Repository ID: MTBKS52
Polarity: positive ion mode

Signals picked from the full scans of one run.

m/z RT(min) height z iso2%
128.957 3.76 4.8e1 - -
245.191 3.77 4.9e1 - -
130.971 3.77 4.4e1 - -
743.215 3.78 6.8e1 - -
113.966 3.78 4.9e1 - -
1214.228 3.80 7.9e1 - -
565.153 3.80 2.2e1 - -
424.186 3.80 1.6e1 - -
1743.471 3.81 5.6e1 - -
607.608 3.81 4.5e1 - -
564.142 3.81 6.3e1 - -
680.071 3.81 5.3e1 - -
681.085 3.81 5.1e1 - -
634.571 3.81 1.5e1 - -
338.551 3.83 2.9e1 - -
728.221 3.84 4.9e1 - -
635.084 3.85 5.7e1 - -
604.143 3.85 2.1e1 - -
186.962 3.85 1.6e1 - -
608.116 3.86 8.1e1 2 -
1193.299 3.86 1.5e1 - -
339.555 3.86 1.5e1 - -
634.076 3.86 7.6e1 - -
614.147 3.86 4.2e1 - -
1744.443 3.86 3.2e1 - -
302.213 3.86 2.4e1 - -
986.330 3.86 2.3e1 - -
629.141 3.86 1.9e1 - -
111.024 3.86 1.4e1 - -
1198.246 3.88 5.3e1 1 -
600.107 3.88 3.9e1 - -
102.093 3.90 1.9e1 - -
385.139 3.92 5.8e1 - -
524.173 3.92 4.4e1 - -
545.047 3.92 2.5e1 - -
662.076 3.93 1.9e1 - -
754.082 3.93 1.6e1 - -
773.223 3.93 1.6e1 - -
627.155 3.94 6.2e1 1 -
633.156 3.94 6.0e1 - -
186.963 3.97 2.5e1 - -
727.221 3.97 7.7e1 - -
177.063 3.97 1.6e1 - -
175.150 3.98 6.7e1 - -
128.952 3.98 3.2e1 - -
154.999 3.99 1.9e1 - -
102.097 4.00 2.0e1 - -
583.166 4.00 1.8e1 - -
207.145 4.01 4.3e1 - -
632.320 4.01 2.7e1 - -
191.147 4.03 6.5e1 - -
263.142 4.03 2.7e1 - -
111.021 4.03 2.1e1 - -
102.093 4.03 1.8e1 - -
158.965 4.03 6.6e1 - -
388.052 4.03 4.6e1 - -
127.076 4.03 4.1e1 - -
130.969 4.03 3.8e1 - -
661.317 4.03 2.7e1 - -
416.234 4.04 3.6e1 - -
128.954 4.04 3.4e1 - -
579.315 4.04 1.4e1 - -
463.217 4.05 1.9e1 - -
1130.318 4.06 5.2e1 - -
664.081 4.06 3.9e1 - -
665.091 4.06 3.0e1 - -
593.132 4.06 1.5e1 - -
728.215 4.07 7.9e1 - -
433.121 4.07 5.9e1 - -
475.279 4.08 2.3e1 - -
503.198 4.08 2.1e1 - -
729.237 4.08 1.8e1 - -
612.176 4.09 8.1e1 1 -
293.071 4.09 5.1e1 - -
734.068 4.09 1.7e1 - -
322.186 4.11 6.4e1 - -
640.282 4.11 2.6e1 - -
432.103 4.12 2.8e1 - -
151.042 4.13 6.4e1 - -
481.108 4.13 3.4e1 - -
159.106 4.14 4.1e1 - -
447.103 4.14 3.7e1 - -
691.336 4.14 3.9e1 - -
141.057 4.14 2.6e1 - -
587.145 4.15 6.4e1 - -
619.081 4.15 5.0e1 - -
445.122 4.15 2.9e1 - -
956.155 4.15 2.1e1 1 -
642.285 4.15 1.5e1 - -
618.073 4.16 7.6e1 - -
592.118 4.16 6.3e1 - -
593.636 4.16 1.6e1 - -
1151.313 4.17 3.8e1 - -
591.618 4.18 4.1e1 - -
659.106 4.18 2.8e1 - -
330.556 4.18 1.9e1 - -
644.297 4.19 2.0e1 - -
155.071 4.19 1.9e1 - -
177.111 4.19 1.7e1 - -
757.226 4.23 6.1e1 - -
177.057 4.23 4.3e1 - -
655.199 4.23 2.0e1 - -
592.258 4.24 2.0e1 - -
610.270 4.25 8.1e1 - -
111.020 4.25 2.9e1 - -
111.980 4.25 1.6e1 - -
237.198 4.25 6.6e1 - -
593.159 4.25 4.3e1 - -
168.067 4.26 2.9e1 - -
1189.328 4.28 6.4e1 - -
1190.349 4.29 4.4e1 - -
1785.529 4.29 3.6e1 - -
1837.425 4.30 4.6e1 - -
346.235 4.30 1.7e1 - -
945.676 4.30 1.6e1 - -
646.085 4.30 1.4e1 - -
617.161 4.30 7.5e1 - -
518.228 4.30 4.4e1 - -
537.236 4.30 2.6e1 - -
536.242 4.31 6.4e1 - -
158.967 4.32 6.3e1 - -
918.392 4.32 2.3e1 - -
577.166 4.33 5.6e1 - -
111.023 4.34 3.0e1 - -
338.096 4.34 2.7e1 - -
787.231 4.34 2.6e1 - -
141.963 4.36 5.1e1 - -
742.222 4.36 4.2e1 - -
609.294 4.36 2.8e1 - -
302.211 4.36 2.5e1 - -
608.969 4.36 2.1e1 - -
581.168 4.36 1.5e1 - -
197.088 4.38 6.0e1 - -
105.036 4.38 5.9e1 - -
811.121 4.39 8.1e1 - -
395.102 4.39 2.4e1 - -
186.960 4.39 2.3e1 - -
484.240 4.40 4.1e1 - -
665.099 4.40 1.8e1 - -
1382.396 4.41 4.6e1 1 -
623.136 4.41 3.1e1 - -
792.360 4.41 1.9e1 - -
143.113 4.41 1.4e1 - -
1412.394 4.42 8.0e1 - -
1573.426 4.42 5.7e1 - -
840.126 4.42 4.3e1 - -
680.111 4.42 3.4e1 - -
809.214 4.42 2.8e1 - -
1302.269 4.43 8.0e1 1 -
1249.364 4.43 5.9e1 - -
219.104 4.43 5.8e1 - -
647.176 4.43 4.3e1 - -
785.195 4.43 3.7e1 - -
820.217 4.43 3.7e1 - -
1414.408 4.43 1.6e1 - -
786.227 4.44 4.6e1 - -
559.048 4.44 2.4e1 - -
737.099 4.47 6.2e1 - -
130.971 4.47 4.5e1 - -
580.196 4.47 3.0e1 - -
737.088 4.48 7.4e1 - -
102.093 4.48 1.9e1 - -
611.167 4.51 6.1e1 - -
111.019 4.51 3.6e1 - -
536.232 4.52 6.7e1 - -
128.955 4.52 4.6e1 - -
594.162 4.52 2.6e1 - -
682.148 4.53 5.6e1 - -
201.127 4.53 2.1e1 - -
508.254 4.53 1.6e1 - -
332.219 4.54 6.6e1 - -
637.185 4.57 2.5e1 - -
480.226 4.58 2.5e1 - -
186.965 4.58 2.3e1 - -
423.127 4.58 2.4e1 - -
462.283 4.59 2.9e1 - -
461.772 4.61 4.3e1 - -
112.018 4.61 1.5e1 - -
370.252 4.62 7.0e1 - -
581.155 4.63 4.8e1 - -
356.236 4.63 3.2e1 - -
611.174 4.63 4.8e1 - -
577.169 4.64 6.7e1 1 -
358.151 4.64 6.1e1 - -
193.088 4.64 2.0e1 - -
468.235 4.64 1.6e1 - -
543.183 4.65 5.2e1 - -
137.064 4.66 5.2e1 - -
531.255 4.66 1.6e1 - -
789.219 4.68 4.6e1 - -
577.158 4.69 7.7e1 - -
332.155 4.69 3.6e1 - -
851.299 4.72 1.5e1 - -
736.398 4.74 2.3e1 - -
579.198 4.74 1.6e1 - -
831.244 4.74 7.6e1 - -
596.180 4.76 5.4e1 - -
141.961 4.77 5.8e1 - -
111.988 4.77 1.6e1 - -
186.962 4.78 3.1e1 - -
